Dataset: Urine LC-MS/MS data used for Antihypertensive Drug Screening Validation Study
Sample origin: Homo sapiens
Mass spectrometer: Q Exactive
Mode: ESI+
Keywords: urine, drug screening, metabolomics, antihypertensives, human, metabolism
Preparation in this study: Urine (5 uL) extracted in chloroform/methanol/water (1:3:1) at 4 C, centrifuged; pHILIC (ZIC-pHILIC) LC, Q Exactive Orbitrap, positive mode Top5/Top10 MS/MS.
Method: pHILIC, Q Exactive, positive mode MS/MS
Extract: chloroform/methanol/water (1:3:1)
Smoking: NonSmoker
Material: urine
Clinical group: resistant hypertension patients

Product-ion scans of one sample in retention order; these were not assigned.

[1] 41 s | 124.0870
<masses>52.0188 83.0599 99.0932 111.1174 114.0668 121.9666 124.0867</masses>
<heights>3 13 3 5 4 42 100</heights>

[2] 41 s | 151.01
<masses>50.9289 64.9275 69.9382 79.9411 89.0595 120.0290 125.0877 127.9958 140.1420 151.0113</masses>
<heights>4 50 6 6 36 6 6 100 6 9</heights>

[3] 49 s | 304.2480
<masses>53.0023 55.0544 69.0701 71.0492 83.0851 111.1164 199.1681</masses>
<heights>4 11 77 2 3 100 13</heights>

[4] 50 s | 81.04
<masses>53.9978 54.0343 58.9569 69.0171</masses>
<heights>37 100 2 2</heights>

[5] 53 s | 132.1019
<masses>55.0546 59.9451 67.0252 70.0655 72.0810 79.0998 88.0761 88.9815 114.0908 132.1025</masses>
<heights>8 5 5 52 64 6 100 5 39 33</heights>

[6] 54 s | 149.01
<masses>59.0493 62.9294 73.0643 105.0334 107.9867 121.9667 124.9671 125.9978 146.8318 149.0128</masses>
<heights>4 42 10 3 3 5 3 100 3 18</heights>

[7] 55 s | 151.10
<masses>64.9274 89.0595 127.9957</masses>
<heights>47 39 100</heights>

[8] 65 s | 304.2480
<masses>53.0026 55.0547 57.0700 69.0699 71.0491 111.1173 199.1681 250.9843</masses>
<heights>6 12 1 77 1 100 13 1</heights>

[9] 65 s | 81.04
<masses>50.9199 53.9977 54.0342 71.9083</masses>
<heights>2 44 100 2</heights>

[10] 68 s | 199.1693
<masses>53.0026 55.0547 69.0699 71.0491 83.0857 100.0753 102.0908 111.1164 158.1529 194.9525</masses>
<heights>10 20 100 3 2 2 2 59 8 2</heights>

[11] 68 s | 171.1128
<masses>55.0542 57.0573 69.0699 72.0445 83.0857 84.0809 89.0706 108.0804 125.1076 171.1133</masses>
<heights>8 10 2 24 4 8 12 10 100 67</heights>

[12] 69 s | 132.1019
<masses>55.0546 60.0416 70.0655 72.0809 88.0760 114.0910 115.1232 132.1023</masses>
<heights>5 4 50 57 100 20 8 31</heights>

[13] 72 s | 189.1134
<masses>62.9819 64.9273 66.0338 107.0601 129.0056 148.0865 189.1125</masses>
<heights>25 7 37 100 3 39 72</heights>

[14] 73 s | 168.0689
<masses>58.0655 89.0595 95.0600 123.0107 151.0976 168.0695</masses>
<heights>13 15 7 16 12 100</heights>

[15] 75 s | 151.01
<masses>59.8888 61.0931 64.9273 89.0595 91.0823 127.9953 146.0652 151.0130</masses>
<heights>6 6 48 35 8 100 7 11</heights>

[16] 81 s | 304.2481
<masses>53.0026 55.0547 69.0700 83.0850 111.1163 199.1685</masses>
<heights>5 14 80 2 100 14</heights>

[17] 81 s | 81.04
<masses>53.9977 54.0343 74.0964</masses>
<heights>39 100 3</heights>

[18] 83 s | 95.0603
<masses>53.9977 54.0342 68.0496 95.0599</masses>
<heights>100 76 3 35</heights>

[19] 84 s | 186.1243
<masses>62.9294 72.0810 103.9554 121.9666 125.1076 131.9615 140.1184 144.9267 144.9830 186.1246</masses>
<heights>85 2 3 100 2 1 3 2 35 22</heights>

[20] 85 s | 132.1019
<masses>52.0017 70.0649 72.0810 86.0596 88.0761 114.0911 132.1025</masses>
<heights>4 51 38 4 100 32 27</heights>

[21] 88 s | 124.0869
<masses>62.4093 83.0606 96.8086 98.3675 124.0866</masses>
<heights>2 19 3 3 100</heights>

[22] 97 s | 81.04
<masses>53.9977 54.0343 63.9656</masses>
<heights>35 100 2</heights>

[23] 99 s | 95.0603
<masses>53.9977 54.0342 67.0294 68.0496 95.0601</masses>
<heights>100 73 2 8 38</heights>

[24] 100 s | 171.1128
<masses>55.0542 57.0578 72.0446 84.0809 89.0707 108.0804 110.0837 125.1076 130.1219 171.1133</masses>
<heights>7 10 21 7 7 7 2 100 2 69</heights>

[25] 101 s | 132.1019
<masses>55.0547 70.0650 72.0811 85.9023 88.0754 114.0911 115.1233 132.1011</masses>
<heights>10 63 44 5 100 26 8 33</heights>

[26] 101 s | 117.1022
<masses>59.0493 72.0446 72.0810 74.0964 86.9279 100.0751 100.1115 117.1026</masses>
<heights>10 91 10 100 6 57 9 15</heights>

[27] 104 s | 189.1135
<masses>53.0103 62.9819 64.9273 66.0338 107.0602 136.1763 148.0867 189.1125</masses>
<heights>3 31 8 43 100 3 50 73</heights>

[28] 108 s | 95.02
<masses>53.9977 54.0342 67.0294 68.0496 71.0736 91.8856</masses>
<heights>100 82 2 3 2 2</heights>

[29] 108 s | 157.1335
<masses>55.0546 70.0649 72.0810 96.0808 98.8905 113.1069 114.0910 151.1698</masses>
<heights>13 44 8 16 8 100 20 8</heights>

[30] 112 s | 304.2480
<masses>53.0026 55.0546 69.0698 71.0491 83.0858 111.1172 199.1681</masses>
<heights>6 12 68 1 1 100 12</heights>

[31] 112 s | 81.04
<masses>53.9978 54.0343 65.9815 65.9851</masses>
<heights>39 100 2 2</heights>

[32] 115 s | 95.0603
<masses>53.9979 54.0341 55.0419 68.0496 69.9272 95.0605</masses>
<heights>100 79 2 3 2 28</heights>

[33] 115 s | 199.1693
<masses>50.0023 53.0026 55.0546 66.0996 67.0544 69.0699 83.0858 111.1173 158.1554 158.1662</masses>
<heights>1 9 16 1 2 100 2 73 16 2</heights>

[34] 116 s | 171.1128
<masses>55.0543 57.0573 72.0446 83.0858 84.0809 89.0707 108.0804 112.0757 125.1076 171.1134</masses>
<heights>7 9 23 3 8 10 7 6 100 78</heights>

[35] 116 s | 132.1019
<masses>55.0546 70.0650 71.0685 72.0811 79.9527 84.9223 88.0753 111.8599 114.0912 132.1025</masses>
<heights>4 56 5 54 5 4 100 5 33 31</heights>

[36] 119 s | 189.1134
<masses>62.9818 64.9273 66.0340 107.0602 131.9485 148.0864 189.1125</masses>
<heights>23 8 43 100 4 39 73</heights>

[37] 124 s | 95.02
<masses>53.9977 54.0343 67.0288 68.0496</masses>
<heights>100 83 2 4</heights>

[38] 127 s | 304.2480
<masses>53.0028 55.0547 57.0700 69.0699 83.0857 111.1163 199.1682</masses>
<heights>6 14 1 73 3 100 12</heights>

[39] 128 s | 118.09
<masses>58.0654 59.0730 60.0685 118.0860</masses>
<heights>37 15 6 100</heights>

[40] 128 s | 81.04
<masses>53.9978 54.0343 61.9157</masses>
<heights>31 100 2</heights>

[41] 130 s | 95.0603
<masses>53.9977 54.0342 68.0496 95.0600</masses>
<heights>100 91 3 36</heights>

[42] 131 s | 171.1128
<masses>55.0547 57.0573 72.0445 83.0851 84.0809 89.0707 108.0804 125.1076 154.0867 171.1133</masses>
<heights>8 9 19 3 8 14 7 100 2 71</heights>

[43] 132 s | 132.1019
<masses>70.0650 72.0806 88.0754 114.0911 132.1026</masses>
<heights>59 42 100 20 34</heights>

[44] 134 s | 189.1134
<masses>62.9818 64.9273 66.0341 107.0604 123.9634 148.0868 189.1124</masses>
<heights>22 8 42 100 4 44 83</heights>

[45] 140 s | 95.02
<masses>50.9858 53.9978 54.0343 68.0496</masses>
<heights>2 100 79 4</heights>

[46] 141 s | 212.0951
<masses>53.0023 58.0652 59.0493 72.0806 88.0754 90.0914 123.0109 141.0210 168.0684 212.0958</masses>
<heights>2 14 2 11 4 8 13 1 4 100</heights>

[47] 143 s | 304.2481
<masses>53.0026 55.0547 57.0700 69.0700 71.0491 83.0858 91.0543 111.1163 199.1685</masses>
<heights>6 15 1 81 2 2 1 100 13</heights>

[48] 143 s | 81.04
<masses>53.9978 54.0343</masses>
<heights>38 100</heights>

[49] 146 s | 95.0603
<masses>51.0055 53.9977 54.0342 67.0293 68.0496 95.0601</masses>
<heights>1 100 80 3 3 27</heights>

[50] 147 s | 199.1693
<masses>53.0026 55.0547 69.0699 83.0857 102.0918 111.1163 158.1548</masses>
<heights>13 19 100 4 2 67 14</heights>

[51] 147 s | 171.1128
<masses>55.0546 57.0577 72.0445 83.0857 84.0809 89.0706 108.0804 112.0757 125.1076 171.1132</masses>
<heights>10 8 20 5 9 9 4 3 100 73</heights>

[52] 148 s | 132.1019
<masses>54.9556 55.0546 70.0649 72.0809 88.0760 97.0548 114.0911 116.8494 126.1023 132.1026</masses>
<heights>4 4 65 49 100 5 29 4 4 36</heights>

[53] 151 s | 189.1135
<masses>52.0092 62.9819 66.0340 107.0603 121.1480 124.9670 134.1493 148.0865 189.1126</masses>
<heights>4 22 49 100 5 6 4 53 93</heights>

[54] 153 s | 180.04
<masses>56.9652 97.9910 105.0334 116.0022 127.0641 135.9445</masses>
<heights>100 6 14 17 3 4</heights>

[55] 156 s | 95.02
<masses>53.9978 54.0343 68.0490</masses>
<heights>100 76 2</heights>

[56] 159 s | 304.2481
<masses>53.0026 55.0547 69.0699 83.0858 91.0543 111.1173 199.1682</masses>
<heights>5 12 75 3 3 100 13</heights>

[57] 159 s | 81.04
<masses>53.9977 54.0342</masses>
<heights>39 100</heights>

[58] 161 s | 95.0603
<masses>53.9977 54.0342 63.9811 67.0288 68.0496 69.0187 95.0607</masses>
<heights>100 93 2 4 4 2 30</heights>

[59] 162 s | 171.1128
<masses>55.0546 57.0577 72.0444 83.0850 84.0809 89.0707 108.0802 112.0757 125.1075 171.1131</masses>
<heights>9 13 24 3 10 11 13 4 100 77</heights>

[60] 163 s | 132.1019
<masses>54.9900 70.0655 72.0809 88.0760 114.0913 119.9193 132.1026</masses>
<heights>5 66 50 100 41 6 32</heights>

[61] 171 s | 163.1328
<masses>89.0595 98.9848 111.1175 114.0668 121.9666 123.9647 128.9529 144.9830 146.9804 151.0959</masses>
<heights>8 7 5 6 100 45 7 54 28 18</heights>

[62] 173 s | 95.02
<masses>53.9978 54.0343 67.0289 68.0496 73.0229</masses>
<heights>100 89 2 2 2</heights>

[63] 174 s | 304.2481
<masses>53.0028 55.0547 57.0700 69.0700 71.0491 83.0858 91.0543 111.1164 199.1685</masses>
<heights>5 10 1 84 1 3 4 100 12</heights>

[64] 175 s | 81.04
<masses>53.9977 54.0343</masses>
<heights>36 100</heights>

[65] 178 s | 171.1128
<masses>55.0546 57.0573 72.0445 84.0809 89.0707 108.0804 112.0757 125.1076 154.0867 171.1132</masses>
<heights>7 6 24 4 10 9 7 100 4 72</heights>

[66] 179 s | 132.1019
<masses>70.0649 72.0810 86.0604 88.0760 114.0911 128.8834 128.8931 132.1023</masses>
<heights>60 41 4 100 24 4 4 38</heights>

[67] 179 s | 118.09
<masses>58.0655 59.0730 98.8943 105.0702</masses>
<heights>100 70 18 21</heights>

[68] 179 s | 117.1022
<masses>59.0493 72.0446 74.0964 93.0197 100.0757 117.1014</masses>
<heights>11 73 100 6 60 29</heights>

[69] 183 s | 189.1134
<masses>62.9819 64.9273 66.0341 107.0603 116.1399 148.0865 189.1127</masses>
<heights>20 16 45 100 4 40 89</heights>

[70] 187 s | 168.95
<masses>92.1158 128.1070 128.9543 135.8649</masses>
<heights>7 15 100 7</heights>

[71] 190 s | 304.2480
<masses>53.0027 55.0544 57.0700 69.0700 83.0850 91.0543 111.1164 199.1687</masses>
<heights>5 13 1 74 2 5 100 11</heights>

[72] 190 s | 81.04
<masses>53.9977 54.0343</masses>
<heights>29 100</heights>

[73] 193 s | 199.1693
<masses>53.0026 55.0548 57.0700 69.0700 71.0491 74.0964 111.1163 150.8513 158.1548 179.9874</masses>
<heights>11 14 2 100 3 3 67 2 8 2</heights>

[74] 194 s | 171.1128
<masses>55.0542 57.0573 72.0447 84.0809 89.0707 108.0804 112.0757 125.1077 153.1027 171.1134</masses>
<heights>10 11 30 4 11 12 4 100 3 93</heights>

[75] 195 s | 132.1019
<masses>53.9649 70.0650 72.0810 88.0753 114.0910 132.1025</masses>
<heights>4 65 45 100 33 34</heights>

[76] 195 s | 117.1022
<masses>72.0446 74.0964 100.0754 117.1026</masses>
<heights>58 100 38 22</heights>

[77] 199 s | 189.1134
<masses>62.9819 64.9273 66.0341 107.0603 123.9635 131.8925 148.0864 189.1127</masses>
<heights>5 9 43 100 4 4 43 79</heights>

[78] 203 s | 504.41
<masses>55.0183 61.0107 89.0055 115.0214 143.0162 150.1508 161.0268 187.7731 218.0789 438.6540</masses>
<heights>58 3 47 19 100 4 6 4 4 4</heights>

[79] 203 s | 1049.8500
<masses>89.0055 91.0017 115.0216 143.0163 144.0195 145.0110 161.0269 329.2139 330.2193 331.2112</masses>
<heights>36 12 15 100 24 35 8 21 16 11</heights>

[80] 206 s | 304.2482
<masses>53.0026 55.0544 69.0700 71.0491 83.0850 91.0543 111.1164 199.1686</masses>
<heights>5 9 68 1 2 3 100 11</heights>

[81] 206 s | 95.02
<masses>50.0412 53.9977 54.0342 67.9363</masses>
<heights>1 100 85 2</heights>

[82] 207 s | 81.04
<masses>53.9977 54.0343</masses>
<heights>44 100</heights>

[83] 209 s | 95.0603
<masses>53.9977 54.0342 55.0423 68.0496 95.0608</masses>
<heights>100 83 2 3 16</heights>

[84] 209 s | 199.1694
<masses>53.0027 55.0545 57.0704 65.9247 69.0700 71.0492 83.0851 111.1165 158.1531 162.8978</masses>
<heights>9 15 2 2 100 7 2 73 7 2</heights>

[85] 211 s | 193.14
<masses>55.0171 57.0688 59.0494 71.0838 89.0029 89.0069 143.0066 143.0196 161.0191 161.0307</masses>
<heights>6 6 100 3 4 3 17 28 4 5</heights>

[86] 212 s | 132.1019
<masses>68.9101 70.0651 72.0804 88.0754 114.0911 119.9256 132.1026</masses>
<heights>5 55 34 100 22 7 33</heights>

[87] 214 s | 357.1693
<masses>55.0546 65.0388 67.0544 83.0492 91.0543 93.0700 105.0702 109.0644 119.0497</masses>
<heights>1 11 3 2 36 1 2 3 100</heights>

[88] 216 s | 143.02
<masses>55.0547 57.0026 59.0605 59.0782 85.0650 100.1115 101.0713 103.0545 128.0616 141.0703</masses>
<heights>3 3 3 2 3 3 14 3 100 5</heights>

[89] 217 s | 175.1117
<masses>65.0387 91.0543 99.8962 105.0702 119.0497 131.0860 175.1120</masses>
<heights>10 43 2 9 100 11 24</heights>

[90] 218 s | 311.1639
<masses>65.0388 91.0543 105.0702 109.0645 119.0497 131.0859 157.1019 175.1117 189.8823 270.2796</masses>
<heights>12 53 8 3 100 10 5 58 5 5</heights>

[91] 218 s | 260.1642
<masses>94.0648 98.0389 111.0441 113.0601 141.0544 146.0603 186.0910 204.1026 260.1671</masses>
<heights>43 3 100 4 4 16 7 5 13</heights>

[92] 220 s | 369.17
<masses>53.0389 65.0387 79.0538 83.0492 91.0543 93.0700 95.0495 103.0546 105.0702 119.0486</masses>
<heights>9 9 10 3 27 3 11 8 100 43</heights>

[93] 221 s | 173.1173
<masses>53.0023 57.0700 67.0545 71.0492 85.0650 95.0495 105.0702 113.0600 130.1586 156.1371</masses>
<heights>7 8 59 10 96 9 5 100 5 4</heights>

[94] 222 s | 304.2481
<masses>53.0027 55.0547 57.0700 69.0700 83.0850 91.0543 111.1163 199.1684</masses>
<heights>5 11 1 65 1 3 100 14</heights>

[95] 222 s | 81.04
<masses>53.9977 54.0342</masses>
<heights>38 100</heights>

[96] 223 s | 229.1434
<masses>55.0544 67.0543 83.0492 85.0650 95.0855 103.0386 113.0230 113.0600 141.0908 151.0747</masses>
<heights>19 5 100 5 7 3 8 10 17 7</heights>

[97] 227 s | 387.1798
<masses>53.0390 69.0336 79.0545 91.0543 93.0700 95.0487 103.0545 105.0701 119.0497 121.0646</masses>
<heights>7 5 12 10 10 2 8 100 12 10</heights>

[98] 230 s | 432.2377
<masses>53.0391 69.0336 79.0546 91.0543 93.0700 105.0702 119.0497 121.0647 147.0648 267.1215</masses>
<heights>5 9 5 12 15 100 14 27 5 3</heights>

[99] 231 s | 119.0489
<masses>53.0389 65.0386 67.0544 91.0542 100.9866 109.0645 117.0702 119.0495</masses>
<heights>2 38 3 100 3 4 4 42</heights>

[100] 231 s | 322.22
<masses>55.0543 62.9295 89.0237 89.0604 173.1183 187.8829 210.8999 276.8146 299.8319 314.0372</masses>
<heights>4 33 5 4 19 100 9 55 38 4</heights>
